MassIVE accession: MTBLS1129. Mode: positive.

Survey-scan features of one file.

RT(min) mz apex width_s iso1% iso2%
2.18 118.122 7.3e3 21 - -
2.18 406.233 6.5e3 1 50 -
2.19 302.121 6.4e3 2 - -
2.20 207.110 2.3e4 2 10 -
2.20 272.933 8.2e3 13 - -
2.20 202.013 5.6e3 102 - -
2.22 173.080 4.1e3 2 - -
2.22 417.244 2.5e4 2 21 -
2.22 297.170 1.1e4 2 29 -
2.23 257.975 7.1e3 8 - -
2.23 254.135 4.0e3 2 - -
2.23 365.212 1.7e4 2 38 -
2.23 472.756 1.7e4 2 42 -
2.23 473.254 8.5e3 2 32 -
2.25 485.355 5.9e3 2 - -
2.26 239.966 6.6e3 21 - -
2.26 586.335 4.7e3 3 - -
2.26 391.231 2.9e4 3 61 -
2.26 272.936 7.5e3 3 - -
2.27 296.135 1.1e4 2 - -
2.27 270.191 6.8e3 4 - -
2.27 229.152 4.6e3 3 - -
2.27 128.019 1.6e4 119 - -
2.28 553.955 6.6e3 2 83 -
2.28 112.978 1.6e4 244 - -
2.28 181.072 6.3e3 2 - -
2.29 240.067 1.3e4 3 - -
2.29 236.995 5.0e3 3 - -
2.30 255.945 1.5e4 10 - -
2.30 239.149 1.4e4 2 - -
2.30 277.103 5.0e3 3 - -
2.30 360.020 2.0e4 2 14 49
2.30 320.078 1.4e4 2 - -
2.30 262.133 1.1e4 3 - -
2.30 177.953 7.7e3 72 - -
2.31 142.976 2.8e4 24 - -
2.31 279.096 6.7e3 3 - -
2.31 592.508 5.6e3 2 - -
2.31 218.974 5.1e3 7 - -
2.31 592.712 4.3e3 3 - -
2.31 353.220 4.0e3 3 - -
2.31 218.977 4.9e3 3 - -
2.32 448.240 1.0e4 2 - -
2.32 447.995 9.8e3 2 - -
2.32 596.984 6.2e3 2 113 -
2.32 276.177 4.0e3 2 - -
2.33 448.490 4.7e3 2 - -
2.33 243.184 3.0e4 2 28 -
2.33 284.068 1.0e4 2 - -
2.33 341.012 7.7e3 3 - -
2.33 229.152 7.2e3 4 - -
2.33 601.328 5.7e3 3 36 -
2.33 249.062 3.8e3 2 - -
2.34 289.049 3.4e4 2 - -
2.34 227.078 3.1e4 2 - -
2.34 130.065 2.7e4 2 12 -
2.34 142.065 2.5e4 2 - -
2.34 178.133 2.1e4 2 12 -
2.34 447.131 1.7e4 2 - -
2.34 243.044 1.6e4 2 - -
2.34 306.038 1.5e4 2 - -
2.34 160.076 1.1e4 2 - -
2.34 373.001 1.0e4 2 14 -
2.34 438.587 7.9e3 2 - -
2.34 91.054 7.4e3 2 - -
2.34 302.080 6.5e3 2 - -
2.34 290.057 5.9e3 2 - -
2.34 586.547 5.8e3 2 - -
2.34 586.045 4.4e3 3 35 -
2.34 311.030 4.1e3 1 - -
2.34 622.329 4.0e3 3 - -
2.34 391.008 3.8e3 2 - -
2.34 586.293 5.8e3 3 59 -
2.35 474.757 6.6e3 2 56 -
2.35 414.907 1.4e4 2 63 -
2.36 708.356 6.9e3 3 - -
2.36 176.555 5.6e3 17 - -
2.36 567.090 5.4e3 3 - -
2.36 708.106 4.8e3 2 119 -
2.36 566.688 4.7e3 2 - -
2.37 566.885 6.2e3 2 - -
2.38 441.331 9.6e3 2 26 -
2.38 114.091 1.0e4 2 - -
2.38 221.169 9.9e3 2 - -
2.38 577.263 9.4e3 2 30 -
2.39 273.955 7.9e3 2 - -
2.40 273.951 7.9e3 4 - -
2.40 561.284 4.6e3 2 52 -
2.40 561.537 4.1e3 2 46 -
2.40 437.259 7.8e3 2 39 -
2.40 257.975 6.6e3 7 - -
2.41 236.073 5.5e3 3 - -
2.42 132.101 5.6e3 2 - -
2.42 244.117 4.2e3 2 - -
2.42 442.745 4.9e3 3 - -
2.43 676.337 5.5e3 3 - -
2.44 283.175 2.6e4 2 - -
2.44 236.999 4.9e3 9 - -
2.44 300.199 3.8e3 3 - -
2.44 321.126 4.3e3 2 - -
2.45 155.154 2.6e4 2 11 -
2.45 139.018 1.0e4 129 - -
2.45 498.263 3.9e3 3 - -
2.45 316.209 9.4e3 2 21 -
2.45 154.005 4.1e3 33 - -
2.46 272.933 8.0e3 14 - -
2.46 279.684 5.5e3 3 - -
2.47 257.979 6.1e3 3 - -
2.47 147.036 4.0e3 7 - -
2.48 89.507 4.1e3 124 - -
2.48 255.945 1.5e4 7 - -
2.48 218.977 5.0e3 8 - -
2.49 301.119 5.8e3 3 - -
2.49 147.040 3.8e3 3 - -
2.49 384.772 1.3e4 2 51 -
2.49 712.502 4.5e3 3 - -
2.50 174.022 9.1e3 2 - -
2.50 712.225 7.9e3 2 - -
2.50 279.092 7.4e3 23 - -
2.50 712.369 6.8e3 3 - -
2.50 830.754 5.0e3 2 59 -
2.50 712.076 4.4e3 2 - -
2.50 522.288 4.3e3 3 67 -
2.51 344.178 4.0e3 2 - -
2.51 269.126 5.0e3 2 - -
2.52 362.889 3.5e4 2 - -
2.52 88.952 2.5e4 1 - -
2.52 316.053 2.5e4 1 - -
2.52 198.939 2.0e4 2 - -
2.52 318.879 1.5e4 2 - -
2.52 188.918 1.5e4 2 - -
2.52 231.907 1.2e4 7 - -
2.52 273.955 1.2e4 8 - -
2.52 280.099 1.1e4 2 - -
2.52 151.035 1.1e4 22 13 -
2.52 120.080 1.0e4 3 - -
2.52 77.038 7.3e3 2 - -
2.52 100.110 6.7e3 2 - -
2.52 167.013 2.2e4 128 - -
2.52 272.936 8.7e3 3 - -
2.52 169.045 4.8e3 131 - -
2.53 585.370 8.4e3 2 - -
2.53 167.549 5.3e3 262 - -
2.53 510.588 1.6e4 2 74 -
2.53 166.087 4.6e3 2 - -
2.54 295.129 3.3e4 2 12 -
2.55 126.994 5.5e3 5 - -
2.56 327.200 3.1e4 2 14 -
2.56 622.918 4.5e3 2 - -
2.56 600.519 4.2e3 2 - -
2.56 344.228 2.1e4 2 13 -
2.56 600.114 9.5e3 1 - -
2.56 500.268 8.6e3 3 50 -
2.56 500.430 6.7e3 2 - -
2.56 365.156 5.5e3 2 - -
2.56 519.274 5.0e3 2 67 -
2.56 599.913 4.8e3 2 - -
2.56 623.125 4.6e3 3 - -
2.57 272.933 8.5e3 3 - -
2.57 500.262 8.1e3 2 54 -
2.57 255.942 1.4e4 1 - -
2.57 500.092 4.4e3 3 99 -
2.58 450.764 2.2e4 2 46 -
2.58 313.493 5.1e3 2 - -
2.58 377.547 4.9e3 2 69 -
2.59 644.676 6.5e3 2 76 -
2.59 627.997 4.3e3 3 - -
2.60 246.170 2.1e4 2 - -
2.60 644.841 6.5e3 2 64 -
2.60 720.630 5.5e3 3 - -
2.60 627.830 5.2e3 2 - -
2.60 718.932 4.4e3 2 - -
2.60 770.736 3.6e4 2 69 -
2.60 994.103 3.3e4 2 - -
2.60 791.911 3.0e4 2 125 -
2.60 770.568 3.0e4 3 114 -
2.60 792.408 2.8e4 2 - -
2.60 661.059 2.7e4 2 - -
2.60 594.438 1.9e4 2 - -
2.60 594.310 1.9e4 3 - -
2.60 578.430 1.9e4 2 - -
2.60 661.204 1.7e4 2 - -
2.60 594.188 1.6e4 2 55 -
2.60 660.490 1.5e4 2 - -
2.60 578.179 1.5e4 2 55 -
2.60 831.745 1.4e4 2 106 -
2.60 770.398 1.4e4 2 59 -
2.60 619.074 1.3e4 3 - -
2.60 679.641 1.2e4 3 - -
2.60 924.681 1.1e4 2 - -
2.60 715.927 1.1e4 3 - -
2.60 924.473 9.6e3 2 - -
2.60 713.365 9.5e3 2 - -
2.60 798.400 9.3e3 2 - -
2.60 998.101 9.2e3 2 - -
2.60 831.584 9.0e3 2 176 -
2.60 950.689 8.7e3 2 - -
2.60 695.503 8.2e3 2 - -
2.60 925.070 7.3e3 2 - -
2.60 838.078 7.2e3 3 76 -
2.60 594.067 6.8e3 3 - -
2.60 777.061 6.4e3 2 - -
2.60 671.347 6.4e3 3 - -
2.60 552.509 6.2e3 2 57 -
2.60 776.896 6.0e3 2 101 -
2.60 997.702 5.9e3 2 55 -
2.60 998.495 5.6e3 3 - -
2.60 666.193 5.6e3 2 - -
2.60 716.069 5.5e3 3 - -
2.60 707.369 5.5e3 2 - -
2.60 788.901 5.2e3 2 - -
2.60 789.075 5.2e3 3 - -
2.60 695.654 5.2e3 2 - -
2.60 684.633 5.0e3 2 - -
2.60 717.638 5.0e3 3 - -
2.60 684.492 4.9e3 3 - -
2.60 587.054 4.7e3 2 - -
2.60 932.266 4.5e3 3 - -
2.60 777.388 4.3e3 2 - -
2.60 840.398 4.2e3 2 84 -
2.60 676.637 4.0e3 1 - -
2.60 608.312 4.0e3 3 - -
2.60 608.440 3.9e3 2 - -
2.60 847.062 3.9e3 2 101 -
2.60 666.339 3.8e3 2 - -
2.60 924.270 3.8e3 2 - -
2.61 679.495 2.6e4 2 - -
2.61 715.784 2.1e4 2 - -
2.61 594.315 2.1e4 2 - -
2.61 993.098 2.1e4 2 - -
2.61 695.074 2.0e4 2 - -
2.61 578.303 1.9e4 2 - -
2.61 834.080 1.8e4 2 75 -
2.61 670.923 1.7e4 2 - -
2.61 621.951 1.7e4 2 - -
2.61 835.077 1.7e4 3 - -
2.61 678.779 1.6e4 2 31 -
2.61 642.482 1.6e4 2 - -
2.61 831.912 1.6e4 3 - -
2.61 594.564 1.6e4 2 - -
2.61 840.738 1.5e4 2 58 -
2.61 695.217 1.5e4 2 - -
2.61 671.071 1.5e4 2 - -
2.61 831.756 1.5e4 3 101 -
2.61 694.791 1.4e4 2 - -
2.61 715.072 1.4e4 2 42 -
2.61 670.784 1.3e4 3 - -
2.61 671.211 1.3e4 2 - -
2.61 791.742 1.3e4 2 65 -
2.61 695.357 1.3e4 3 - -
2.61 642.623 1.3e4 2 - -
2.61 782.575 1.3e4 3 71 -
2.61 578.558 1.2e4 2 - -
2.61 619.320 1.2e4 2 - -
2.61 950.488 1.2e4 2 - -
2.61 950.288 1.2e4 3 - -
2.61 661.342 1.1e4 2 - -
2.61 841.070 1.1e4 3 - -
2.61 619.197 1.0e4 2 - -
2.61 840.573 1.0e4 2 158 -
2.61 924.876 1.0e4 3 - -
2.61 782.406 1.0e4 2 121 -
2.61 715.936 9.8e3 3 - -
2.61 997.894 9.5e3 3 - -
2.61 618.944 9.1e3 2 73 -
2.61 950.093 9.0e3 2 30 -
2.61 749.724 8.2e3 2 - -
2.61 552.398 8.0e3 2 64 -
2.61 587.187 8.0e3 2 - -
2.61 626.315 7.9e3 3 - -
2.61 998.299 7.9e3 2 - -
2.61 626.193 7.9e3 2 - -
2.61 697.502 7.9e3 3 - -
2.61 587.313 7.6e3 2 - -
2.61 720.921 7.6e3 2 - -
2.61 697.647 7.4e3 2 - -
2.61 713.071 7.4e3 3 - -
2.61 836.911 7.3e3 2 93 -
2.61 671.355 7.1e3 3 - -
2.61 562.425 6.6e3 2 - -
2.61 625.940 6.6e3 2 75 -
2.61 798.235 6.5e3 3 137 -
2.61 810.580 6.5e3 2 102 -
2.61 925.086 6.4e3 2 - -
2.61 552.285 6.2e3 3 - -
2.61 697.359 6.1e3 3 - -
2.61 838.071 6.1e3 2 91 -
2.61 721.069 6.0e3 2 - -
2.61 713.506 5.9e3 2 - -
2.61 642.908 5.9e3 2 - -
2.61 618.823 5.8e3 2 - -
2.61 562.171 5.6e3 2 62 -
2.61 697.796 5.6e3 2 - -
2.61 813.587 5.6e3 3 85 -
2.61 844.406 5.4e3 2 67 -
2.61 718.639 5.3e3 3 - -
2.61 707.505 5.3e3 2 - -
2.61 749.052 5.1e3 2 - -
2.61 712.928 5.1e3 3 - -
2.61 813.413 5.0e3 2 85 -
2.61 642.199 4.9e3 3 - -
2.61 676.491 4.8e3 2 - -
2.61 957.875 4.7e3 2 - -
2.61 713.647 4.7e3 3 - -
2.61 587.062 4.7e3 3 - -
2.61 950.889 4.7e3 2 - -
2.61 810.413 4.6e3 2 174 -
2.61 717.788 4.6e3 2 - -
2.61 619.573 4.6e3 2 - -
2.61 782.238 4.6e3 2 62 -
2.61 841.408 4.3e3 3 - -
2.61 684.485 4.3e3 2 - -
2.61 843.397 4.2e3 3 - -
2.61 925.274 4.1e3 2 - -
2.61 652.809 4.1e3 2 - -
2.61 718.501 4.1e3 3 - -
2.61 425.138 4.0e3 1 - -
2.61 846.896 4.0e3 2 112 -
2.61 721.202 4.0e3 3 - -
2.61 938.887 3.9e3 2 - -
2.61 694.933 1.5e4 3 - -
2.61 749.392 1.4e4 2 - -
2.61 749.225 1.2e4 2 92 -
2.61 642.337 1.1e4 2 - -
2.61 642.768 8.5e3 3 - -
2.61 562.295 7.0e3 3 - -
2.61 899.067 5.3e3 2 - -
2.61 562.552 4.8e3 2 - -
2.61 837.906 4.7e3 3 175 -
2.61 594.810 4.6e3 3 - -
2.61 670.637 4.6e3 3 - -
2.61 694.637 4.2e3 3 - -
2.61 958.077 4.1e3 2 - -
2.61 717.491 3.8e3 2 - -
2.62 745.417 1.1e4 2 35 -
2.62 392.186 6.4e3 2 - -
2.62 290.194 6.4e3 2 - -
2.62 395.195 3.9e3 2 - -
2.62 373.213 4.2e3 2 - -
2.63 574.497 7.4e3 2 - -
2.63 574.696 6.2e3 3 - -
2.63 574.899 3.8e3 2 - -
2.63 683.061 7.4e3 2 - -
2.63 683.202 4.6e3 2 - -
2.63 574.297 4.4e3 2 - -
2.63 527.054 4.2e3 2 - -
2.63 754.233 4.2e3 2 77 -
2.63 955.478 4.0e3 2 - -
2.63 456.845 3.9e3 2 - -
2.63 523.075 3.8e3 2 - -
2.64 790.577 3.6e4 2 - -
2.64 593.188 3.0e4 2 - -
2.64 677.926 2.7e4 2 - -
2.64 677.213 2.0e4 2 - -
2.64 789.908 1.6e4 2 60 -
2.64 948.084 1.6e4 2 - -
2.64 678.066 1.4e4 2 - -
2.64 948.288 1.3e4 2 - -
2.64 947.885 1.2e4 2 - -
2.64 592.687 1.1e4 2 - -
2.64 796.565 1.0e4 2 - -
2.64 948.487 9.9e3 2 - -
2.64 593.437 9.9e3 2 - -
2.64 682.919 6.9e3 2 - -
2.64 796.907 6.8e3 3 - -
2.64 733.840 6.7e3 1 - -
2.64 955.673 5.5e3 2 - -
2.64 646.771 4.8e3 2 - -
2.64 682.773 4.8e3 2 - -
2.64 566.056 4.5e3 2 - -
2.64 646.627 4.5e3 3 - -
2.64 177.137 4.3e3 5 - -
2.64 955.874 4.0e3 2 - -
2.64 592.810 3.4e4 3 59 -
2.64 279.092 8.6e3 6 - -
2.64 796.404 6.6e3 3 147 -
2.64 565.805 3.9e3 3 - -
2.65 147.035 4.0e3 10 - -
2.66 495.259 1.9e4 2 - -
2.66 371.226 1.6e4 2 - -
2.66 594.509 1.6e4 2 - -
2.66 741.880 1.4e4 2 137 -
2.66 571.698 6.6e3 3 - -
2.66 751.618 6.0e3 2 63 -
2.66 751.866 5.6e3 2 - -
2.66 495.596 5.1e3 2 - -
2.67 594.308 3.4e4 2 - -
2.67 388.254 3.0e4 2 15 -
2.67 571.101 2.6e4 2 - -
2.67 571.298 2.3e4 3 - -
2.67 742.133 2.3e4 2 53 -
2.67 495.093 1.9e4 2 54 -
2.67 618.077 1.9e4 2 - -
2.67 494.929 1.3e4 3 81 -
2.67 601.497 9.6e3 2 - -
2.67 601.698 8.0e3 2 - -
2.67 601.297 6.7e3 2 - -
2.67 362.240 6.7e3 3 - -
2.67 988.109 6.6e3 2 - -
2.67 713.370 6.3e3 2 123 -
